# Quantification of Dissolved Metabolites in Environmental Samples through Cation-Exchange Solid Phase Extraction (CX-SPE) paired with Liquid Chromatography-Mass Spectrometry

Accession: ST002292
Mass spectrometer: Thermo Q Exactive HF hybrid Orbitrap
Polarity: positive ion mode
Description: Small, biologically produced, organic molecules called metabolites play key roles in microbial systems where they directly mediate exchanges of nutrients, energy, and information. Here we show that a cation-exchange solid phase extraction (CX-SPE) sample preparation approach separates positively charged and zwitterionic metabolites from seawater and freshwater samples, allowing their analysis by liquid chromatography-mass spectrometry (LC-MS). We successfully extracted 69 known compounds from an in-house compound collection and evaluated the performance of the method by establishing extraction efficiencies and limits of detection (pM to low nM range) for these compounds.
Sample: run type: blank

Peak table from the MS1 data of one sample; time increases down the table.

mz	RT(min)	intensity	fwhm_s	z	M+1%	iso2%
166.916	14.89	3.5e4	68	-	-	-
464.993	14.89	1.6e4	49	-	-	-
262.872	14.89	1.4e4	41	-	-	-
136.076	14.89	1.4e4	56	-	-	-
167.093	14.91	1.4e4	49	-	-	-
223.945	14.92	3.8e4	73	-	-	-
384.833	14.94	1.3e4	11	-	-	-
358.872	14.95	3.2e4	69	-	-	-
97.051	14.95	1.5e4	9	-	-	-
158.081	14.95	1.4e4	35	-	-	-
205.947	14.95	1.3e4	12	-	-	-
84.081	14.95	1.2e4	8	-	-	-
135.102	14.97	1.5e4	334	-	-	-
142.004	14.97	1.3e4	46	-	-	-
145.986	14.99	2.4e4	356	-	-	-
572.830	14.99	1.5e4	46	-	-	-
342.900	14.99	1.3e4	18	-	-	-
412.816	14.99	1.2e4	38	-	-	-
222.879	15.00	2.5e4	30	-	-	-
122.060	15.00	1.5e4	402	-	-	-
372.961	15.00	1.4e4	38	-	-	-
432.238	15.00	1.3e4	25	-	-	-
270.885	15.02	6.5e4	119	-	-	-
157.134	15.02	1.7e4	173	-	-	-
151.035	15.02	1.5e4	32	-	-	-
324.850	15.02	1.4e4	30	-	-	-
596.791	15.02	1.3e4	17	-	-	-
454.861	15.04	3.1e4	74	-	-	-
220.887	15.04	2.6e4	78	-	-	-
180.109	15.04	1.6e4	437	-	-	-
436.850	15.04	1.4e4	37	-	-	-
285.229	15.04	1.4e4	24	-	-	-
536.165	15.04	1.4e4	8	-	-	-
209.154	15.04	1.4e4	17	-	-	-
256.264	15.04	1.3e4	21	-	-	-
360.867	15.05	2.0e4	81	-	-	-
144.113	15.05	1.9e4	168	-	-	-
353.917	15.05	1.7e4	75	-	-	-
140.143	15.05	1.4e4	55	-	-	-
449.905	15.07	2.1e4	32	-	-	-
119.082	15.10	1.9e4	20	-	-	-
420.877	15.10	1.6e4	64	-	-	-
397.398	15.10	1.5e4	75	-	-	-
127.062	15.10	1.4e4	52	-	-	-
150.091	15.10	1.3e4	5	-	-	-
101.079	15.10	1.2e4	8	-	-	-
105.045	15.12	5.4e4	33	-	-	-
416.373	15.12	1.3e4	20	-	-	-
286.859	15.13	1.3e4	79	-	-	-
141.114	15.23	1.3e4	15	-	-	-
181.170	15.25	1.4e4	77	-	-	-
262.904	15.25	1.3e4	15	-	-	-
181.012	15.28	1.3e4	16	-	-	-
369.101	15.28	1.3e4	10	-	-	-
115.095	15.31	1.3e4	155	-	-	-
355.935	15.35	1.8e4	32	-	-	-
95.044	15.35	1.6e4	59	-	-	-
88.022	15.36	1.5e4	448	-	-	-
167.093	15.38	1.6e4	47	-	-	-
148.112	15.38	1.4e4	56	-	-	-
101.079	15.39	1.4e4	16	-	-	-
127.050	15.39	1.3e4	38	-	-	-
285.229	15.43	1.3e4	43	-	-	-
218.936	15.44	2.1e4	392	-	-	-
108.045	15.44	1.3e4	12	-	-	-
108.081	15.44	1.3e4	19	-	-	-
442.859	15.49	1.5e4	113	-	-	-
198.185	15.49	1.3e4	6	-	-	-
447.347	15.51	1.6e4	81	-	-	-
362.023	15.54	1.4e4	64	-	-	-
124.004	15.57	1.3e4	25	-	-	-
256.264	15.57	1.3e4	23	-	-	-
175.098	15.59	1.4e4	48	-	-	-
313.996	15.59	1.3e4	41	-	-	-
251.978	15.61	1.2e4	21	-	-	-
181.012	15.62	1.3e4	19	-	-	-
316.188	15.62	1.3e4	11	-	-	-
278.903	15.66	2.7e4	86	-	-	-
141.102	15.66	1.5e4	23	-	-	-
102.075	15.66	1.2e4	14	-	-	-
97.065	15.69	1.3e4	133	-	-	-
168.113	15.69	1.2e4	76	-	-	-
202.934	15.71	1.4e4	44	-	-	-
176.139	15.71	1.3e4	105	-	-	-
70.041	15.72	1.4e4	36	-	-	-
137.082	15.74	1.5e4	74	-	-	-
362.898	15.74	1.3e4	24	-	-	-
126.078	15.82	2.3e4	56	-	-	-
97.051	15.85	1.5e4	24	-	-	-
352.260	15.85	1.2e4	27	-	-	-
212.075	15.87	4.3e4	17	-	-	-
572.829	15.87	1.4e4	12	-	-	-
340.916	15.87	1.4e4	8	-	-	-
401.887	15.89	1.4e4	15	-	-	-
217.107	15.89	1.4e4	25	-	-	-
142.004	15.92	1.5e4	126	-	-	-
173.071	15.92	1.3e4	24	-	-	-
105.045	15.93	5.1e4	72	-	-	-
136.076	15.93	1.4e4	33	-	-	-
209.154	15.97	1.4e4	147	-	-	-
186.912	15.98	1.4e4	28	-	-	-
256.059	16.00	2.0e4	215	-	-	-
67.030	16.05	1.4e4	22	-	-	-
229.199	16.08	1.5e4	150	-	-	-
184.889	16.10	3.1e4	33	-	-	-
250.025	16.12	1.6e4	63	-	-	-
126.970	16.15	2.6e4	29	-	-	-
144.081	16.15	1.6e4	25	-	-	-
140.986	16.16	4.5e4	63	-	-	-
212.075	16.16	4.2e4	45	-	-	-
224.881	16.16	1.6e4	21	-	-	-
400.887	16.18	4.5e4	251	-	-	-
70.041	16.18	1.7e4	30	-	-	-
124.004	16.18	1.6e4	12	-	-	-
536.165	16.18	1.3e4	27	-	-	-
106.065	16.18	1.3e4	7	-	-	-
275.091	16.18	1.2e4	6	-	-	-
140.118	16.18	1.2e4	25	-	-	-
115.050	16.20	1.6e4	267	-	-	-
496.871	16.20	1.4e4	16	-	-	-
108.081	16.20	1.3e4	54	-	-	-
167.093	16.20	1.3e4	64	-	-	-
442.274	16.20	1.3e4	19	-	-	-
86.097	16.20	1.3e4	24	-	-	-
89.060	16.20	1.2e4	55	-	-	-
180.102	16.28	1.6e4	24	-	-	-
162.907	16.28	1.6e4	37	-	-	-
312.276	16.28	1.5e4	36	-	-	-
104.107	16.30	5.0e4	111	-	-	-
217.107	16.30	1.6e4	26	-	-	-
213.094	16.30	1.4e4	21	-	-	-
382.877	16.33	2.0e4	213	-	-	-
164.107	16.33	1.4e4	27	-	-	-
82.538	16.33	1.4e4	56	-	-	-
96.081	16.34	1.4e4	76	-	-	-
140.143	16.34	1.3e4	63	-	-	-
252.025	16.36	1.7e4	394	-	-	-
151.035	16.36	1.6e4	63	-	-	-
135.067	16.36	1.4e4	114	-	-	-
149.060	16.41	1.5e4	91	-	-	-
108.045	16.47	1.3e4	19	-	-	-
362.023	16.49	1.3e4	23	-	-	-
212.033	16.51	4.6e4	146	-	-	-
82.945	16.54	1.8e4	195	-	-	-
496.871	16.56	1.4e4	7	-	-	-
137.071	16.57	1.5e4	241	-	-	-
322.911	16.69	3.0e4	221	-	-	-
313.996	16.69	1.5e4	21	-	-	-
304.900	16.70	1.8e4	216	-	-	-
375.903	16.70	1.5e4	62	-	-	-
146.926	16.70	1.2e4	61	-	-	-
183.102	16.72	1.2e4	20	-	-	-
84.012	16.75	1.2e4	19	-	-	-
376.008	16.77	1.4e4	54	-	-	-
105.045	16.79	4.6e4	126	-	-	-
127.062	16.79	1.3e4	30	-	-	-
126.970	16.82	1.9e4	84	-	-	-
136.076	16.85	1.3e4	18	-	-	-
213.094	16.85	1.2e4	16	-	-	-
241.155	16.85	1.2e4	26	-	-	-
230.065	16.87	1.3e4	32	-	-	-
396.916	16.89	2.4e4	133	-	-	-
95.044	16.89	1.8e4	108	-	-	-
452.322	16.90	1.4e4	22	-	-	-
133.097	16.95	3.3e4	44	-	-	-
199.001	16.95	1.4e4	50	-	-	-
312.276	17.00	1.6e4	79	-	-	-
156.102	17.02	1.4e4	8	-	-	-
335.945	17.03	1.3e4	52	-	-	-
300.885	17.10	2.0e4	395	-	-	-
536.165	17.10	1.5e4	45	-	-	-
152.047	17.16	1.3e4	72	-	-	-
198.124	17.18	1.6e4	30	-	-	-
362.023	17.18	1.3e4	34	-	-	-
274.994	17.20	2.9e4	387	-	-	-
442.274	17.20	1.3e4	65	-	-	-
268.250	17.21	1.3e4	39	-	-	-
116.028	17.21	1.3e4	36	-	-	-
61.042	17.38	2.9e4	190	-	-	-
159.061	17.38	1.2e4	18	-	-	-
244.933	17.39	2.5e4	209	-	-	-
123.007	17.39	1.3e4	89	-	-	-
536.165	17.39	1.3e4	11	-	-	-
221.017	17.41	9.2e4	444	-	-	-
139.075	17.41	1.5e4	6	-	-	-
440.875	17.41	1.3e4	25	-	-	-
496.871	17.49	1.4e4	61	-	-	-
108.081	17.49	1.3e4	12	-	-	-
313.072	17.49	1.2e4	14	-	-	-
112.062	17.56	8.4e4	17	-	-	-
120.056	17.56	4.3e4	16	-	-	-
126.078	17.56	2.7e4	97	-	-	-
85.051	17.56	2.1e4	19	-	-	-
108.045	17.56	1.8e4	29	-	-	-
135.067	17.56	1.7e4	49	-	-	-
96.081	17.56	1.5e4	135	-	-	-
167.093	17.56	1.3e4	54	-	-	-
96.056	17.57	6.5e4	20	-	-	-
107.061	17.57	3.0e4	10	-	-	-
97.051	17.57	2.7e4	16	-	-	-
